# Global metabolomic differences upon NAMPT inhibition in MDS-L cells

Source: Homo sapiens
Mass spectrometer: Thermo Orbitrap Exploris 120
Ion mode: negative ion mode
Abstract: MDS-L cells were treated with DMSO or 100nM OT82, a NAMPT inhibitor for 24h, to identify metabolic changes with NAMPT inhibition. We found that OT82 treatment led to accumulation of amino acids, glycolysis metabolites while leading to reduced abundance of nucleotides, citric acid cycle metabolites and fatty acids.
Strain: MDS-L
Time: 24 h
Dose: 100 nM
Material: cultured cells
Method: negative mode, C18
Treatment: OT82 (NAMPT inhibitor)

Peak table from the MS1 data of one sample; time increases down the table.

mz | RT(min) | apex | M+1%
279.164 | 2.31 | 4.3e4 | -
107.015 | 2.32 | 9.8e4 | -
393.296 | 2.32 | 9.4e4 | -
443.259 | 2.32 | 7.9e4 | -
503.359 | 2.32 | 7.2e4 | -
72.993 | 2.32 | 5.1e4 | -
510.263 | 2.32 | 5.1e4 | -
285.134 | 2.32 | 3.2e4 | -
408.269 | 2.32 | 1.9e5 | -
613.033 | 2.32 | 1.4e5 | -
527.450 | 2.32 | 1.4e5 | 40
485.271 | 2.32 | 1.3e5 | -
198.158 | 2.32 | 1.0e5 | -
588.988 | 2.32 | 8.8e4 | -
171.066 | 2.32 | 6.8e4 | -
135.043 | 2.32 | 5.7e4 | -
678.451 | 2.32 | 5.7e4 | -
289.129 | 2.32 | 4.6e4 | -
156.996 | 2.32 | 4.5e4 | -
429.214 | 2.32 | 4.3e4 | -
239.093 | 2.32 | 4.0e4 | -
129.056 | 2.33 | 2.2e5 | -
611.329 | 2.33 | 1.3e5 | -
561.437 | 2.33 | 8.0e4 | -
330.292 | 2.33 | 7.1e4 | -
551.363 | 2.33 | 7.1e4 | -
427.190 | 2.33 | 6.2e4 | -
395.293 | 2.33 | 4.6e4 | -
329.161 | 2.33 | 4.3e4 | -
275.113 | 2.33 | 3.8e4 | -
103.040 | 2.33 | 4.0e5 | -
143.071 | 2.33 | 1.3e5 | -
341.270 | 2.33 | 1.1e5 | -
194.906 | 2.33 | 5.6e4 | -
307.205 | 2.33 | 5.4e4 | -
85.004 | 2.33 | 5.1e4 | -
115.004 | 2.33 | 2.9e4 | -
309.174 | 2.33 | 4.2e5 | 21
611.384 | 2.33 | 1.6e5 | -
117.056 | 2.33 | 7.1e4 | -
221.082 | 2.33 | 7.0e4 | -
320.190 | 2.33 | 5.4e4 | -
780.520 | 2.33 | 5.1e4 | -
122.024 | 2.33 | 4.5e4 | -
211.134 | 2.33 | 3.7e4 | -
183.103 | 2.33 | 3.0e4 | -
293.179 | 2.34 | 4.2e5 | 21
138.860 | 2.34 | 7.2e4 | -
117.020 | 2.34 | 5.1e4 | -
134.047 | 2.34 | 4.0e4 | -
297.244 | 2.34 | 4.1e5 | -
515.450 | 2.34 | 2.7e5 | 36
157.051 | 2.34 | 1.3e5 | -
491.359 | 2.34 | 1.2e5 | -
513.355 | 2.34 | 5.2e4 | -
371.280 | 2.34 | 4.1e4 | -
87.009 | 2.35 | 2.7e5 | -
343.177 | 2.35 | 1.0e5 | -
593.428 | 2.35 | 5.3e4 | -
75.009 | 2.35 | 5.3e4 | -
247.170 | 2.35 | 4.9e4 | -
168.034 | 2.35 | 3.5e4 | -
344.170 | 2.35 | 5.6e4 | -
285.207 | 2.35 | 5.2e4 | -
68.002 | 2.35 | 4.9e4 | -
685.463 | 2.35 | 4.8e4 | -
256.846 | 2.35 | 4.7e4 | -
779.570 | 2.35 | 3.5e4 | -
298.247 | 2.36 | 6.8e4 | -
368.289 | 2.36 | 5.1e4 | -
701.539 | 2.36 | 4.6e4 | -
72.993 | 2.36 | 4.6e4 | -
604.959 | 2.36 | 2.4e5 | -
568.982 | 2.36 | 2.1e5 | -
629.003 | 2.36 | 1.7e5 | -
539.326 | 2.36 | 7.4e4 | -
773.533 | 2.36 | 6.9e4 | -
495.318 | 2.36 | 6.8e4 | -
699.478 | 2.36 | 6.7e4 | -
445.247 | 2.36 | 6.5e4 | -
143.035 | 2.36 | 6.2e4 | -
381.241 | 2.36 | 5.8e4 | -
587.239 | 2.36 | 4.1e4 | -
122.976 | 2.36 | 4.0e4 | -
229.145 | 2.36 | 3.9e4 | -
160.911 | 2.36 | 3.2e4 | -
398.230 | 2.36 | 3.0e4 | -
237.099 | 2.36 | 2.8e4 | -
441.263 | 2.37 | 2.3e5 | -
529.466 | 2.37 | 1.4e5 | -
549.290 | 2.37 | 1.2e5 | -
606.956 | 2.37 | 1.0e5 | -
425.071 | 2.37 | 1.0e5 | -
166.040 | 2.37 | 7.6e4 | -
217.108 | 2.37 | 5.7e4 | -
239.060 | 2.37 | 5.3e4 | -
221.801 | 2.37 | 5.1e4 | -
288.778 | 2.37 | 4.6e4 | -
299.114 | 2.37 | 4.2e4 | -
367.285 | 2.37 | 2.0e5 | -
820.522 | 2.37 | 7.9e4 | -
160.868 | 2.37 | 6.8e4 | -
99.045 | 2.37 | 6.3e4 | -
185.045 | 2.37 | 5.4e4 | -
527.199 | 2.37 | 4.1e4 | -
136.863 | 2.37 | 2.5e5 | -
663.029 | 2.37 | 6.1e4 | -
285.098 | 2.37 | 5.2e4 | -
424.273 | 2.37 | 3.9e4 | -
679.547 | 2.37 | 3.7e4 | -
473.218 | 2.37 | 3.1e4 | -
261.098 | 2.38 | 5.1e4 | -
162.914 | 2.38 | 4.9e4 | -
345.155 | 2.38 | 3.5e4 | -
819.518 | 2.38 | 1.6e5 | -
285.244 | 2.38 | 1.1e5 | -
223.170 | 2.38 | 5.8e4 | -
472.267 | 2.38 | 5.0e4 | -
137.941 | 2.38 | 3.9e4 | -
125.900 | 2.39 | 4.2e5 | -
103.040 | 2.39 | 3.8e5 | -
670.037 | 2.39 | 8.4e4 | -
201.113 | 2.39 | 6.0e4 | -
249.078 | 2.39 | 4.9e4 | -
321.210 | 2.39 | 4.6e4 | -
84.009 | 2.39 | 4.5e4 | -
679.024 | 2.39 | 4.2e4 | -
137.024 | 2.39 | 3.9e4 | -
122.976 | 2.39 | 4.7e4 | -
271.082 | 2.39 | 4.6e4 | -
443.259 | 2.40 | 7.6e4 | -
704.569 | 2.40 | 5.9e4 | -
231.051 | 2.40 | 4.7e4 | -
550.293 | 2.40 | 4.3e4 | -
545.264 | 2.40 | 4.2e4 | -
311.296 | 2.40 | 4.0e4 | -
327.254 | 2.40 | 7.8e4 | -
308.198 | 2.40 | 5.4e4 | -
158.976 | 2.40 | 4.6e4 | -
368.193 | 2.40 | 4.5e4 | -
320.190 | 2.40 | 3.9e4 | -
577.433 | 2.40 | 3.6e4 | -
528.256 | 2.40 | 3.5e4 | -
588.342 | 2.41 | 1.6e5 | -
450.271 | 2.41 | 1.3e5 | -
613.560 | 2.41 | 1.1e5 | 46
265.181 | 2.41 | 7.9e4 | -
487.268 | 2.41 | 6.9e4 | -
411.234 | 2.41 | 5.2e4 | -
511.313 | 2.41 | 4.6e4 | -
711.981 | 2.41 | 4.4e4 | -
307.205 | 2.41 | 3.6e4 | -
353.206 | 2.41 | 3.5e4 | -
845.533 | 2.41 | 3.1e4 | -
564.344 | 2.41 | 4.0e5 | 33
250.145 | 2.41 | 3.2e5 | -
593.373 | 2.41 | 2.8e5 | -
589.336 | 2.41 | 1.9e5 | -
534.354 | 2.41 | 1.4e5 | -
196.028 | 2.41 | 7.6e4 | -
311.259 | 2.41 | 6.7e4 | -
489.269 | 2.41 | 6.3e4 | -
597.368 | 2.41 | 5.5e4 | -
128.933 | 2.41 | 5.3e4 | -
491.191 | 2.41 | 5.2e4 | -
115.004 | 2.41 | 5.0e4 | -
780.520 | 2.41 | 5.0e4 | -
766.539 | 2.41 | 4.3e4 | -
171.030 | 2.41 | 4.2e4 | -
275.114 | 2.41 | 4.2e4 | -
395.293 | 2.41 | 4.0e4 | -
225.113 | 2.41 | 3.9e4 | -
445.336 | 2.41 | 3.8e4 | -
211.170 | 2.42 | 4.0e5 | -
541.466 | 2.42 | 1.7e5 | -
128.942 | 2.42 | 5.6e4 | -
515.281 | 2.42 | 4.9e4 | -
242.176 | 2.42 | 4.4e4 | -
249.985 | 2.42 | 4.3e4 | -
248.973 | 2.42 | 4.2e4 | -
73.030 | 2.42 | 3.9e4 | -
169.087 | 2.42 | 3.6e4 | -
517.375 | 2.42 | 3.3e4 | -
442.266 | 2.42 | 7.5e4 | -
381.231 | 2.42 | 6.3e4 | -
288.778 | 2.42 | 5.1e4 | -
207.012 | 2.42 | 4.8e4 | -
227.129 | 2.42 | 4.7e4 | -
417.211 | 2.42 | 3.8e4 | -
315.109 | 2.42 | 3.6e4 | -
352.202 | 2.42 | 3.2e4 | -
257.140 | 2.42 | 3.1e4 | -
344.170 | 2.42 | 6.7e4 | -
293.174 | 2.42 | 3.3e4 | -
159.030 | 2.43 | 6.9e4 | -
392.284 | 2.43 | 4.4e4 | -
580.339 | 2.44 | 2.6e5 | 36
229.108 | 2.44 | 7.5e4 | -
544.485 | 2.44 | 4.8e4 | -
213.186 | 2.44 | 3.6e5 | 15
